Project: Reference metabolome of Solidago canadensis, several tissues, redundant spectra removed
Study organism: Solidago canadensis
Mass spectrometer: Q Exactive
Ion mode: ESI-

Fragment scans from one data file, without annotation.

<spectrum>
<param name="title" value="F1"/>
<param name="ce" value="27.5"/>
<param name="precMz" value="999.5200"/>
<mz_array>71.0127 73.0284 83.0128 85.0285 89.0234 101.0235 101.0599 113.0236 119.0342 161.0451 191.0558 399.2397 400.2427 417.2505 418.2533 459.2612 460.2649 495.2614</mz_array>
<intensity_array>39 10 7 16 15 29 7 21 7 11 6 95 10 56 6 100 9 10</intensity_array>
</spectrum>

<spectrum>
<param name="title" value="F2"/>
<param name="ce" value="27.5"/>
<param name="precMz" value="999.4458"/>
<mz_array>71.0127 73.0284 97.0285 101.0235 127.0757 163.1122 191.0710 205.0869 313.1817 331.1922 332.1956 349.2028 350.2060 373.2029 391.2139</mz_array>
<intensity_array>2 2 2 2 5 2 15 12 4 100 8 38 4 8 5</intensity_array>
</spectrum>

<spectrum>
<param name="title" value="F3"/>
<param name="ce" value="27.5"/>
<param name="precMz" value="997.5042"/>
<mz_array>71.0127 73.0283 85.0284 89.0234 101.0235 108.0208 113.0236 152.0109 161.0449 191.0556 191.0712 331.1922 332.1958 349.2027 399.2391 441.2504 953.4055 954.4082</mz_array>
<intensity_array>41 15 21 13 30 26 22 47 16 22 12 100 12 81 19 64 41 11</intensity_array>
</spectrum>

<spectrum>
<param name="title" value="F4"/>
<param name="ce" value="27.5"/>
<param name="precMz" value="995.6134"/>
<mz_array>78.9579 96.9686 140.0112 152.9953 171.0059 214.0485 279.2334 280.2367 476.2791 477.2825</mz_array>
<intensity_array>45 3 2 10 9 3 100 7 93 9</intensity_array>
</spectrum>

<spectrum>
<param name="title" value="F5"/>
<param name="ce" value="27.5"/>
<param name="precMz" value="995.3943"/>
<mz_array>71.0127 93.0336 111.0443 117.0338 119.0495 145.0289 155.0345 163.0396 164.0429 173.0452 191.0559 319.0829 331.1923 337.0936 338.0971 349.2025 439.2349 483.1298</mz_array>
<intensity_array>5 11 5 5 70 22 6 100 4 34 12 34 9 67 5 7 7 14</intensity_array>
</spectrum>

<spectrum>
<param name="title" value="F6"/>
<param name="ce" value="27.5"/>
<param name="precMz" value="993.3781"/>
<mz_array>93.0336 111.0443 117.0337 119.0494 145.0289 155.0344 163.0396 164.0429 173.0451 191.0558 319.0829 337.0935 338.0971 483.1297</mz_array>
<intensity_array>8 4 2 54 7 4 100 4 16 22 17 73 5 16</intensity_array>
</spectrum>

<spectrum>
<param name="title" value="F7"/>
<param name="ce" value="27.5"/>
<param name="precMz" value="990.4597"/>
<mz_array>71.0127 85.0284 89.0234 95.0128 113.0236 114.0269 143.0343 161.0450 439.3228 927.4616 928.4653</mz_array>
<intensity_array>28 43 10 16 82 2 2 16 2 100 25</intensity_array>
</spectrum>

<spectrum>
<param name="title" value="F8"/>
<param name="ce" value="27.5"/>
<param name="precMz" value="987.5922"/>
<mz_array>71.0127 89.0233 101.0235 113.0236 125.0237 139.1121 171.1022 185.1177 197.1181 201.1132 211.1339 235.0821 277.2178 293.2127 311.2234 312.2270 397.1359 415.1468</mz_array>
<intensity_array>8 7 7 3 3 3 18 2 4 4 6 3 20 8 100 7 39 12</intensity_array>
</spectrum>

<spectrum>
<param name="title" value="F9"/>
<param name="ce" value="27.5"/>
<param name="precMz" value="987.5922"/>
<mz_array>71.0127 89.0233 101.0235 113.0236 125.0237 139.1121 171.1022 185.1177 197.1181 201.1132 211.1339 235.0821 277.2178 293.2127 311.2234 312.2270 397.1359 415.1468</mz_array>
<intensity_array>8 7 7 3 3 3 18 2 4 4 6 3 20 8 100 7 39 12</intensity_array>
</spectrum>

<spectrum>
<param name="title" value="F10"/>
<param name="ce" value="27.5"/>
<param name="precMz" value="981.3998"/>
<mz_array>132.0208 133.0288 135.0445 161.0239 162.0273 179.0346 493.2093 535.2194 536.2229</mz_array>
<intensity_array>2 33 8 100 4 5 4 77 11</intensity_array>
</spectrum>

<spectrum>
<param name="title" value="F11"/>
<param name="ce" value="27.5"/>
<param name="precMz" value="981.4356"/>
<mz_array>71.0127 73.0283 83.0128 85.0284 89.0234 97.0285 101.0235 113.0235 119.0342 143.0344 161.0450 315.1969 333.2075 477.2503 478.2527 495.2610 537.2715 538.2748</mz_array>
<intensity_array>41 16 8 17 16 11 31 29 5 6 27 8 35 58 7 34 100 13</intensity_array>
</spectrum>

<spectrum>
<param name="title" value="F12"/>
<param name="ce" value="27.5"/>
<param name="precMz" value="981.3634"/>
<mz_array>71.0127 101.0235 133.0288 134.0369 135.0445 136.0478 161.0239 162.0272 179.0346 180.0379 191.0558 271.0253 272.0286 299.0203 300.0240 563.1779 564.1815</mz_array>
<intensity_array>3 3 15 5 81 3 46 2 51 2 2 10 3 32 9 100 14</intensity_array>
</spectrum>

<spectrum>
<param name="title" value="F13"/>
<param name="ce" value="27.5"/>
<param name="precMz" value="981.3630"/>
<mz_array>71.0127 73.0283 85.0284 101.0234 133.0288 135.0445 161.0239 161.0457 162.0273 179.0346 269.1036 563.1780 564.1813</mz_array>
<intensity_array>4 2 2 3 30 14 98 3 4 8 2 100 12</intensity_array>
</spectrum>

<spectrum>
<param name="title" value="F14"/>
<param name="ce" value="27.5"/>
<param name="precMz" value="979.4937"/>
<mz_array>71.0127 73.0284 83.0127 85.0285 89.0234 97.0284 101.0235 113.0235 161.0449 189.1280 191.0560 313.1817 331.1923 381.2289 399.2397 400.2431 441.2503 442.2531</mz_array>
<intensity_array>44 15 7 21 14 8 34 20 13 7 8 42 52 45 62 6 100 10</intensity_array>
</spectrum>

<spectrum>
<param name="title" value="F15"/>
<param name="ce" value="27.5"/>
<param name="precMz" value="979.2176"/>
<mz_array>85.0285 93.0336 133.0287 134.0368 135.0445 161.0240 173.0452 179.0346 180.0379 191.0559 192.0592 271.0254 300.0283 301.0352 353.0885 354.0923 463.0894 515.1202</mz_array>
<intensity_array>5 3 2 3 49 6 4 44 2 92 3 4 5 2 100 7 3 9</intensity_array>
</spectrum>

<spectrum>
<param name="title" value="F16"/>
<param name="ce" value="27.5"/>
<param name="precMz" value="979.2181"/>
<mz_array>85.0284 93.0336 133.0289 134.0368 135.0445 161.0239 173.0451 179.0346 191.0558 192.0594 271.0255 300.0282 301.0347 353.0884 354.0920 463.0897 515.1207 516.1241</mz_array>
<intensity_array>5 5 4 3 55 8 14 54 95 4 4 7 4 100 8 4 25 3</intensity_array>
</spectrum>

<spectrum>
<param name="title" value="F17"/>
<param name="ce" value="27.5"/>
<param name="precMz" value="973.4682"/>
<mz_array>71.0127 72.9920 75.0077 85.0285 87.0077 89.0234 93.0336 95.0129 99.0079 101.0235 111.0079 113.0236 134.0368 139.0029 165.0549 191.0557 665.3907 973.4690</mz_array>
<intensity_array>20 3 3 14 4 14 5 5 6 6 4 12 5 4 4 9 10 100</intensity_array>
</spectrum>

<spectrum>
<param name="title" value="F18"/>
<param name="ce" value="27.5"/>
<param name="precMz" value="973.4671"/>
<mz_array>71.0127 72.9920 73.0284 75.0077 78.9580 83.0129 85.0285 87.0077 89.0234 95.0129 99.0078 101.0235 111.0080 112.0158 113.0236 139.0031 233.0949 973.4673</mz_array>
<intensity_array>20 4 3 3 2 3 16 2 10 7 8 6 4 3 13 4 3 100</intensity_array>
</spectrum>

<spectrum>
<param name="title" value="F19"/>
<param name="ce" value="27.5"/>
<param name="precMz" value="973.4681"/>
<mz_array>68.9971 71.0127 72.9920 73.0283 75.0077 83.0128 85.0285 87.0079 89.0234 95.0129 99.0078 101.0235 111.0080 112.0159 113.0236 139.0031 191.0559 973.4673</mz_array>
<intensity_array>1 25 4 3 3 4 20 3 10 9 9 8 5 4 18 5 3 100</intensity_array>
</spectrum>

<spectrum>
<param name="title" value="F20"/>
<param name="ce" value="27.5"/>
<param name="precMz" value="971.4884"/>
<mz_array>71.0127 73.0284 83.0128 85.0284 89.0234 93.0337 99.0078 101.0235 113.0236 150.0316 161.0450 162.0319 165.0553 191.0557 195.0661 399.2396 441.2502 442.2541</mz_array>
<intensity_array>59 19 9 28 16 9 8 41 26 12 25 11 12 8 10 50 100 11</intensity_array>
</spectrum>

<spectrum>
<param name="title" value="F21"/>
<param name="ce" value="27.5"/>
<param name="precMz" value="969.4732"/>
<mz_array>71.0127 73.0284 85.0285 89.0235 101.0235 113.0236 127.0757 161.0450 191.0713 205.0868 209.1549 313.1815 331.1923 349.2028 353.1977 371.2080 413.2190 414.2231</mz_array>
<intensity_array>35 10 16 9 24 18 8 12 11 9 8 8 71 68 21 34 100 9</intensity_array>
</spectrum>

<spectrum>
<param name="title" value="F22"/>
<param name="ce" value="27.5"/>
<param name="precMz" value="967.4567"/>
<mz_array>71.0127 73.0284 83.0128 85.0284 89.0234 95.0128 96.9591 99.0080 101.0235 113.0236 161.0450 317.2130 461.2558 462.2595 479.2662 480.2690 521.2769 522.2805</mz_array>
<intensity_array>33 10 5 16 8 4 5 4 20 19 6 19 100 13 35 5 61 9</intensity_array>
</spectrum>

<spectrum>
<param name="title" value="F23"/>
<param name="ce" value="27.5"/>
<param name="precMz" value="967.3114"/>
<mz_array>71.0127 85.0284 101.0234 113.0236 132.0209 134.0367 149.0602 160.0160 161.0449 175.0396 193.0503 217.0504 301.0721 331.1769 373.1875 379.1042 380.1075 505.1366</mz_array>
<intensity_array>24 12 16 11 9 57 8 52 11 65 49 10 9 27 30 100 10 26</intensity_array>
</spectrum>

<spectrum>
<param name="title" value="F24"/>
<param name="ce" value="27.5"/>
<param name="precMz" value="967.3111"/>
<mz_array>71.0127 73.0284 83.0128 89.0234 101.0235 113.0236 132.0210 134.0367 149.0450 160.0161 161.0449 175.0396 193.0504 221.0665 301.0724 373.1876 379.1042 505.1364</mz_array>
<intensity_array>36 41 14 10 42 18 11 65 12 60 21 74 53 9 10 9 100 30</intensity_array>
</spectrum>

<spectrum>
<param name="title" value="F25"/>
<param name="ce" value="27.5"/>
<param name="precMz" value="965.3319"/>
<mz_array>71.0127 85.0284 87.0077 93.0336 111.0443 134.0367 135.0445 161.0238 173.0450 179.0346 191.0558 192.0592 193.0503 353.0883 354.0920 367.1040 368.1076 529.1362</mz_array>
<intensity_array>4 5 4 14 4 28 41 8 10 35 100 4 24 45 4 48 4 24</intensity_array>
</spectrum>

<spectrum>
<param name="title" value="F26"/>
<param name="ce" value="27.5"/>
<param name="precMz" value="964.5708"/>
<mz_array>78.9579 110.9844 185.0217 277.2177 278.2212 445.2369 446.2402</mz_array>
<intensity_array>6 5 5 100 8 57 5</intensity_array>
</spectrum>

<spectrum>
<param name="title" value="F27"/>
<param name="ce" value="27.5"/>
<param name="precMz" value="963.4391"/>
<mz_array>71.0127 85.0284 89.0234 95.0129 113.0236 143.0340 161.0450 439.3216 927.4617 928.4654</mz_array>
<intensity_array>40 57 14 22 100 2 15 3 78 17</intensity_array>
</spectrum>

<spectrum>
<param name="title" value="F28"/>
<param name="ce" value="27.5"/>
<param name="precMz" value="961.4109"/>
<mz_array>67.0178 69.0334 71.0127 85.0284 87.0077 93.0336 111.0443 134.0367 135.0446 155.0344 160.0161 161.0240 162.0316 173.0451 191.0558 275.0932 449.1462 450.1496</mz_array>
<intensity_array>9 2 4 2 12 70 9 7 6 2 2 2 5 32 19 5 100 9</intensity_array>
</spectrum>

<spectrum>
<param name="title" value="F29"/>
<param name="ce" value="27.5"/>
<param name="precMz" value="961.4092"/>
<mz_array>67.0178 71.0127 87.0078 93.0336 111.0443 133.0289 134.0367 135.0448 155.0345 161.0240 162.0318 173.0452 191.0558 231.1029 275.0932 276.0962 449.1465 450.1500</mz_array>
<intensity_array>6 3 10 55 11 10 30 8 4 4 18 28 14 23 87 5 100 11</intensity_array>
</spectrum>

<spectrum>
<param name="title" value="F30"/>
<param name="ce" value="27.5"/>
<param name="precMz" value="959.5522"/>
<mz_array>78.9580 110.9844 185.0217 277.2178 278.2213 445.2371 446.2404</mz_array>
<intensity_array>6 4 4 100 8 51 6</intensity_array>
</spectrum>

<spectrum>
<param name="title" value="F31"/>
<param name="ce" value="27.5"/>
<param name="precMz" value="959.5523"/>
<mz_array>78.9579 110.9844 185.0217 277.2178 278.2214 445.2370 446.2406</mz_array>
<intensity_array>5 4 4 100 7 51 5</intensity_array>
</spectrum>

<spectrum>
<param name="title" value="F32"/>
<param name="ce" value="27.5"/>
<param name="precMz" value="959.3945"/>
<mz_array>67.0178 87.0078 93.0336 105.0338 111.0443 133.0289 134.0367 135.0448 155.0344 161.0240 162.0318 173.0452 191.0559 231.1029 275.0932 276.0964 449.1463 450.1500</mz_array>
<intensity_array>7 9 56 4 10 15 37 11 5 4 16 29 13 29 100 7 100 10</intensity_array>
</spectrum>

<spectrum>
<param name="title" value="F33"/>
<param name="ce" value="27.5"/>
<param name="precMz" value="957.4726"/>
<mz_array>71.0127 85.0285 89.0234 95.0129 113.0236 114.0270 143.0343 161.0451 957.4723</mz_array>
<intensity_array>39 58 10 23 100 2 3 11 60</intensity_array>
</spectrum>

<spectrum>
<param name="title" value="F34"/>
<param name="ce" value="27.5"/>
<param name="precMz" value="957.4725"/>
<mz_array>69.0335 71.0127 72.9920 85.0285 89.0234 95.0129 97.0286 101.0235 113.0236 119.0342 125.0237 143.0345 161.0450 179.0558 305.0887 323.0992 439.3229 957.4724</mz_array>
<intensity_array>5 82 7 13 92 6 7 37 30 27 43 5 6 45 9 11 9 100</intensity_array>
</spectrum>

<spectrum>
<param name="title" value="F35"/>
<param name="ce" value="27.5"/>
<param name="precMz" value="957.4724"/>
<mz_array>71.0127 72.9920 85.0284 89.0234 95.0129 97.0284 101.0235 113.0236 119.0342 125.0237 131.0342 143.0343 149.0450 161.0448 179.0557 313.1815 439.3225 957.4721</mz_array>
<intensity_array>75 6 38 80 5 5 19 49 13 5 8 25 15 4 27 4 12 100</intensity_array>
</spectrum>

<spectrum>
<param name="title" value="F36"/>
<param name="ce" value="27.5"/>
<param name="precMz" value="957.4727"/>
<mz_array>71.0127 72.9921 85.0284 89.0234 95.0129 101.0235 113.0236 114.0268 119.0342 143.0344 161.0451 162.0317 179.0558 191.0558 331.1923 439.3224 876.3521 957.4725</mz_array>
<intensity_array>39 2 50 18 19 6 100 2 5 5 30 2 11 2 5 5 3 39</intensity_array>
</spectrum>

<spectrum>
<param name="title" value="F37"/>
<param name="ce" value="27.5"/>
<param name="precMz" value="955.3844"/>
<mz_array>127.0757 151.0759 191.0710 195.0660 205.0868 219.0663 221.0820 313.1817 331.1921 332.1955 349.2026 357.1198 373.2026 391.2139</mz_array>
<intensity_array>3 4 19 9 13 2 2 3 100 9 22 5 4 2</intensity_array>
</spectrum>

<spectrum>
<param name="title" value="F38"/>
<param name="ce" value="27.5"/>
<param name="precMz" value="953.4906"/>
<mz_array>71.0127 89.0233 101.0232 113.0234 116.9276 161.0451 209.1184 210.1215 227.1290 277.2184 379.1249 397.1364 415.1466 589.2519 607.2643 657.3489 675.3614 953.4904</mz_array>
<intensity_array>15 14 13 6 5 5 100 7 25 60 19 63 10 12 8 9 15 58</intensity_array>
</spectrum>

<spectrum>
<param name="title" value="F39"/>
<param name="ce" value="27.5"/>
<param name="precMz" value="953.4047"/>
<mz_array>152.0109 194.0582 209.0819 210.0852 413.1464</mz_array>
<intensity_array>13 12 100 4 2</intensity_array>
</spectrum>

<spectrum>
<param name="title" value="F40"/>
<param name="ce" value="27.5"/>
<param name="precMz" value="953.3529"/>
<mz_array>71.0127 73.0284 89.0234 101.0235 113.0236 125.0237 151.0759 161.0451 185.1180 195.0660 196.0696 219.0662 237.0769 329.1612 347.1714 357.1197 358.1231 389.1825</mz_array>
<intensity_array>10 6 4 10 5 5 26 4 6 95 5 16 6 11 9 100 9 30</intensity_array>
</spectrum>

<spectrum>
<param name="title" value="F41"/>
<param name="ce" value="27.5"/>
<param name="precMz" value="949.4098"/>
<mz_array>71.0127 73.0284 83.0128 85.0285 99.0078 99.0442 101.0235 113.0235 125.0237 133.0652 143.0344 161.0450 203.0559 243.0879 337.1301 377.1603 439.1618 440.1653</mz_array>
<intensity_array>23 6 4 9 3 100 29 8 40 3 7 11 21 4 10 3 70 7</intensity_array>
</spectrum>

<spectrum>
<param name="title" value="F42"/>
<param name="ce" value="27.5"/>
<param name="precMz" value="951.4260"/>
<mz_array>71.0127 73.0284 83.0127 85.0284 89.0234 99.0078 101.0235 113.0236 161.0450 269.1036 383.1353 401.1460 402.1494 443.1567 463.2719 481.2816 523.2924 524.2960</mz_array>
<intensity_array>30 12 6 18 5 7 25 16 14 12 4 100 8 9 3 16 51 7</intensity_array>
</spectrum>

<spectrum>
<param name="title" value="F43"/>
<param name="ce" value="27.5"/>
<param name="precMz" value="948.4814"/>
<mz_array>71.0128 87.0078 89.0234 101.0235 113.0234 125.0237 191.0556 209.1181 210.1220 211.1238 227.1287 235.0820 277.2179 278.2210 279.2240 397.1366 398.1387 399.1411</mz_array>
<intensity_array>25 11 19 14 14 10 15 100 44 12 10 12 52 31 11 34 18 22</intensity_array>
</spectrum>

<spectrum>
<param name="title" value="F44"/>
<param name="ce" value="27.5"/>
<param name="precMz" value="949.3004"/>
<mz_array>85.0284 93.0335 127.0392 133.0287 134.0368 135.0444 136.0478 161.0240 173.0450 179.0345 180.0379 191.0558 192.0591 353.0883 354.0914 355.0941 491.1211 515.1208</mz_array>
<intensity_array>6 4 2 3 4 55 3 9 4 50 4 100 6 86 9 2 3 8</intensity_array>
</spectrum>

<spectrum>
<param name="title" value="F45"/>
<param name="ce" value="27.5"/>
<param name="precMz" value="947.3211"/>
<mz_array>93.0336 111.0444 117.0338 134.0367 135.0450 149.0602 155.0345 161.0240 173.0452 179.0346 191.0558 193.0503 194.0536 353.0883 367.1041 368.1075 529.1365</mz_array>
<intensity_array>4 2 6 64 6 7 4 2 7 6 18 100 4 7 89 6 5</intensity_array>
</spectrum>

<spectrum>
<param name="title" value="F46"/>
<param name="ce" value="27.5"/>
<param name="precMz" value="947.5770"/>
<mz_array>69.0334 78.9580 97.0286 99.0442 123.0808 152.9952 277.2175 433.2605 434.2638</mz_array>
<intensity_array>4 5 3 19 2 9 2 100 10</intensity_array>
</spectrum>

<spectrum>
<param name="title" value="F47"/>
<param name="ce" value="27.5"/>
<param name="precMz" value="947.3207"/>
<mz_array>67.0178 71.0127 93.0336 111.0443 134.0366 135.0447 137.0238 155.0343 161.0239 173.0451 174.0485 179.0345 191.0558 193.0503 353.0882 367.1040 368.1076 529.1366</mz_array>
<intensity_array>4 4 22 5 27 6 5 5 3 100 3 6 15 28 6 91 5 13</intensity_array>
</spectrum>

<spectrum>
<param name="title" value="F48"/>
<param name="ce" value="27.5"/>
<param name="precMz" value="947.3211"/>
<mz_array>93.0336 111.0444 117.0338 134.0367 135.0450 149.0602 155.0345 161.0240 173.0452 179.0346 191.0558 193.0503 194.0536 353.0883 367.1041 368.1075 529.1365</mz_array>
<intensity_array>4 2 6 64 6 7 4 2 7 6 18 100 4 7 89 6 5</intensity_array>
</spectrum>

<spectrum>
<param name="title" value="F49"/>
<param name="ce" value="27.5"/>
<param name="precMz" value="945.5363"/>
<mz_array>78.9579 96.9686 150.9796 152.9952 171.0060 431.2207 432.2242</mz_array>
<intensity_array>53 7 2 100 4 41 4</intensity_array>
</spectrum>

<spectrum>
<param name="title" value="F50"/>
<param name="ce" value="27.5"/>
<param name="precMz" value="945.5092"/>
<mz_array>71.0127 83.0493 85.0284 87.0076 89.0235 101.0235 113.0237 125.0238 163.1122 209.1183 210.1219 227.1289 235.0826 277.2180 278.2214 379.1255 397.1361 415.1463</mz_array>
<intensity_array>15 5 4 4 11 11 6 5 3 100 4 13 5 54 4 11 41 8</intensity_array>
</spectrum>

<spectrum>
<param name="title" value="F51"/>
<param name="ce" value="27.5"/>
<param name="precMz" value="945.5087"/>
<mz_array>71.0127 83.0492 85.0284 89.0234 101.0235 113.0236 125.0237 163.1123 179.0558 209.1182 210.1216 227.1289 235.0824 277.2179 278.2216 379.1255 397.1360 415.1466</mz_array>
<intensity_array>12 5 4 10 10 5 5 4 4 100 5 10 5 41 4 9 34 6</intensity_array>
</spectrum>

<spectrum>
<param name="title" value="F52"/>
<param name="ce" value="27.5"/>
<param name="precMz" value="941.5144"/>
<mz_array>71.0128 85.0284 89.0234 101.0236 113.0236 125.0235 179.0560 195.1389 205.1233 223.1341 224.1377 277.2179 379.1261 397.1360 415.1464 603.2687 621.2787 881.4932</mz_array>
<intensity_array>21 5 16 13 9 6 7 11 10 100 5 58 10 40 9 14 17 6</intensity_array>
</spectrum>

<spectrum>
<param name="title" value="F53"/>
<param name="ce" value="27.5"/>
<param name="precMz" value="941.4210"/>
<mz_array>85.0285 88.9870 113.0235 146.0367 165.0189 179.0347 179.0709 180.0426 189.1283 195.0662 205.0869 225.0770 313.1817 314.1856 327.0885 342.1114 357.1352 405.1591</mz_array>
<intensity_array>5 10 6 7 24 8 8 14 17 19 11 20 100 9 8 8 24 10</intensity_array>
</spectrum>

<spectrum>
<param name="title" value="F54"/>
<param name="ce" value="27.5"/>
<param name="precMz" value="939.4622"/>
<mz_array>71.0127 85.0284 87.0077 89.0234 95.0129 113.0236 143.0343 149.0449 161.0450 191.0558 939.4620</mz_array>
<intensity_array>41 57 2 11 23 100 4 2 27 2 46</intensity_array>
</spectrum>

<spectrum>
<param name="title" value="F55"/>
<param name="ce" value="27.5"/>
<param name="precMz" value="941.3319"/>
<mz_array>71.0127 72.9920 75.0076 85.0285 87.0077 99.0078 113.0236 119.0495 163.0396 189.1282 191.0557 207.1391 249.0620 251.1293 267.0728 439.1970 457.1361 941.3300</mz_array>
<intensity_array>26 9 13 24 8 12 29 100 45 23 8 9 8 7 17 9 13 95</intensity_array>
</spectrum>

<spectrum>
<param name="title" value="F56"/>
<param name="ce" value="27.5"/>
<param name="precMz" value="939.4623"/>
<mz_array>71.0127 72.9920 75.0076 83.0128 85.0284 89.0234 95.0128 96.9591 99.0078 101.0236 111.0080 113.0236 139.0031 439.3223 467.3179 487.3441 583.3659 939.4619</mz_array>
<intensity_array>22 4 5 3 19 11 8 7 6 2 6 21 5 3 2 6 4 100</intensity_array>
</spectrum>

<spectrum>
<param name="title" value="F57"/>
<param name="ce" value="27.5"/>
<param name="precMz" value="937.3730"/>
<mz_array>81.0334 109.0650 111.0443 125.0237 151.0759 152.0794 195.0661 196.0694 357.1197 535.2558 893.3842</mz_array>
<intensity_array>5 3 4 6 32 2 100 8 4 9 4</intensity_array>
</spectrum>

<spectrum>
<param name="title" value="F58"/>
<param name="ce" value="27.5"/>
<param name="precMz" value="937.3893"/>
<mz_array>117.0339 132.0212 134.0367 148.0525 149.0603 158.0368 160.0161 163.0760 173.0600 175.0396 193.0504 194.0538 201.0192 202.0269 217.0505 379.1043 380.1078 543.1884</mz_array>
<intensity_array>9 6 95 7 9 5 37 3 4 49 100 4 5 8 17 72 6 15</intensity_array>
</spectrum>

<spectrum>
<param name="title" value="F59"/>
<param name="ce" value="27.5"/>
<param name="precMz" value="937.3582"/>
<mz_array>71.0127 85.0284 101.0235 111.0440 113.0235 125.0238 151.0759 161.0454 195.0660 196.0695 219.0662 237.0769 331.1769 357.1198 358.1227 373.1873</mz_array>
<intensity_array>5 3 5 2 2 5 28 2 100 5 17 7 5 86 7 11</intensity_array>
</spectrum>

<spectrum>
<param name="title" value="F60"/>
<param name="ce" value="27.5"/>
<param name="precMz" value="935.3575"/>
<mz_array>81.0335 109.0650 111.0443 123.0806 125.0237 151.0758 191.0710 195.0660 196.0694 205.0868 219.0662 237.0768 329.1764 330.1800 357.1197 399.1302 400.1335 687.3036</mz_array>
<intensity_array>4 2 3 4 6 36 4 100 5 2 14 6 27 3 3 33 3 7</intensity_array>
</spectrum>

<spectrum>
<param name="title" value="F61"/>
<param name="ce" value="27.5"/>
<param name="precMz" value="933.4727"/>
<mz_array>71.0128 148.0524 149.0558 163.0760 164.0793 367.1406 521.3342</mz_array>
<intensity_array>2 95 5 100 6 3 8</intensity_array>
</spectrum>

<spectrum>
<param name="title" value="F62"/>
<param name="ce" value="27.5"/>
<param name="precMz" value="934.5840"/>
<mz_array>69.0334 78.9580 97.0285 99.0442 115.0393 121.0651 152.9954 242.0801 277.2178 278.2212 301.2177 319.2285 373.2751 417.2654 418.2697 502.2953 503.2987 934.5834</mz_array>
<intensity_array>23 7 45 3 10 3 4 4 100 10 3 24 2 53 6 91 12 3</intensity_array>
</spectrum>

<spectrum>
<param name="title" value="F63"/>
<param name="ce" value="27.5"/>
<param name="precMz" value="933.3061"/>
<mz_array>85.0284 93.0336 134.0369 135.0445 136.0477 155.0344 161.0240 173.0452 179.0346 180.0380 191.0558 192.0593 353.0884 354.0920 515.1205</mz_array>
<intensity_array>5 3 3 49 2 2 6 4 53 2 100 3 96 8 9</intensity_array>
</spectrum>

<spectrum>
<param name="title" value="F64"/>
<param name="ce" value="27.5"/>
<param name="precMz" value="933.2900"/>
<mz_array>117.0338 134.0366 135.0395 149.0602 151.0759 160.0160 175.0396 193.0503 194.0537 195.0660 219.0661 237.0768 309.0986 357.1199 358.1237 369.1196</mz_array>
<intensity_array>7 69 2 7 11 8 11 100 5 35 7 2 31 36 2 8</intensity_array>
</spectrum>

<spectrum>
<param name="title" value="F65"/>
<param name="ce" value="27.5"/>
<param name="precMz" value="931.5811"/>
<mz_array>69.0335 99.0442 163.1122 181.1229 273.2229 274.2263 277.2178 291.2338 373.2755 374.2787 417.2654 418.2687</mz_array>
<intensity_array>2 91 4 3 27 2 8 4 42 5 100 12</intensity_array>
</spectrum>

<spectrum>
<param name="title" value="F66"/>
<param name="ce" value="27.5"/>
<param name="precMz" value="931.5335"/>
<mz_array>78.9579 152.9952 227.0325 255.2332 256.2367 483.2739 484.2774</mz_array>
<intensity_array>7 14 2 100 8 80 10</intensity_array>
</spectrum>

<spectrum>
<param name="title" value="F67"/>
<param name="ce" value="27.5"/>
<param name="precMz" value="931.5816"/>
<mz_array>69.0335 71.0127 99.0442 101.0236 253.0934 277.2179 278.2213 317.2130 335.2238 336.2272 417.2657 418.2691</mz_array>
<intensity_array>4 2 27 2 13 72 6 10 46 5 100 13</intensity_array>
</spectrum>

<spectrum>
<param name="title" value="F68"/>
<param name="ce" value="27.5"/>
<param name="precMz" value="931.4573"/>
<mz_array>71.0127 73.0284 83.0128 85.0285 89.0234 93.0336 99.0078 101.0235 113.0236 137.0239 161.0450 191.0558 399.2397 400.2431 441.2503 442.2534 445.2088 446.2116</mz_array>
<intensity_array>67 28 11 36 10 11 10 47 30 8 25 11 54 6 100 11 57 6</intensity_array>
</spectrum>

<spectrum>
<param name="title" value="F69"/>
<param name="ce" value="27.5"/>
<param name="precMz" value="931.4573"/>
<mz_array>71.0127 73.0284 83.0128 85.0285 89.0234 93.0336 99.0078 101.0235 113.0236 137.0239 161.0450 191.0558 399.2397 400.2431 441.2503 442.2534 445.2088 446.2116</mz_array>
<intensity_array>67 28 11 36 10 11 10 47 30 8 25 11 54 6 100 11 57 6</intensity_array>
</spectrum>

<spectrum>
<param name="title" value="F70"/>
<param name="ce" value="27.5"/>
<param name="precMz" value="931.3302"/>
<mz_array>79.9563 96.9591 195.0660</mz_array>
<intensity_array>3 100 3</intensity_array>
</spectrum>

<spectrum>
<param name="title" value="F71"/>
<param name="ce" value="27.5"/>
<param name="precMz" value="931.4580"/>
<mz_array>71.0127 73.0284 83.0128 85.0285 89.0234 101.0235 113.0236 119.0342 131.0344 143.0343 149.0450 161.0451 191.0713 205.0869 221.0664 331.1922 332.1957 349.2029</mz_array>
<intensity_array>94 100 37 10 16 90 36 10 11 14 24 34 11 8 15 70 8 50</intensity_array>
</spectrum>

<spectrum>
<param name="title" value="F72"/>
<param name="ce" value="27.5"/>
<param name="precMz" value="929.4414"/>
<mz_array>71.0127 71.0491 73.0284 85.0284 89.0233 97.0284 101.0235 113.0236 123.0807 161.0449 189.0918 191.0712 205.0870 329.1764 333.1925 347.1870 371.1872 375.2030</mz_array>
<intensity_array>47 19 15 23 12 9 36 20 24 18 18 11 11 81 46 100 13 66</intensity_array>
</spectrum>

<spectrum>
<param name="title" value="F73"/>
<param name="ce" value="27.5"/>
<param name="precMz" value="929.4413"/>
<mz_array>71.0127 73.0284 83.0128 85.0285 89.0234 99.0078 101.0235 113.0236 127.0757 161.0451 191.0710 205.0869 313.1650 331.1920 332.1967 349.2029 373.1876 374.1904</mz_array>
<intensity_array>54 22 7 25 16 7 40 25 9 20 15 10 30 95 9 76 100 9</intensity_array>
</spectrum>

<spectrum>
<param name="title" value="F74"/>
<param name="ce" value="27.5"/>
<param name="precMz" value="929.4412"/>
<mz_array>71.0127 73.0284 83.0128 85.0285 89.0234 99.0078 101.0235 113.0236 127.0758 161.0450 191.0710 205.0868 313.1650 331.1912 332.1964 349.2028 373.1875 374.1911</mz_array>
<intensity_array>54 19 8 24 14 6 36 23 10 18 16 11 25 86 7 68 100 8</intensity_array>
</spectrum>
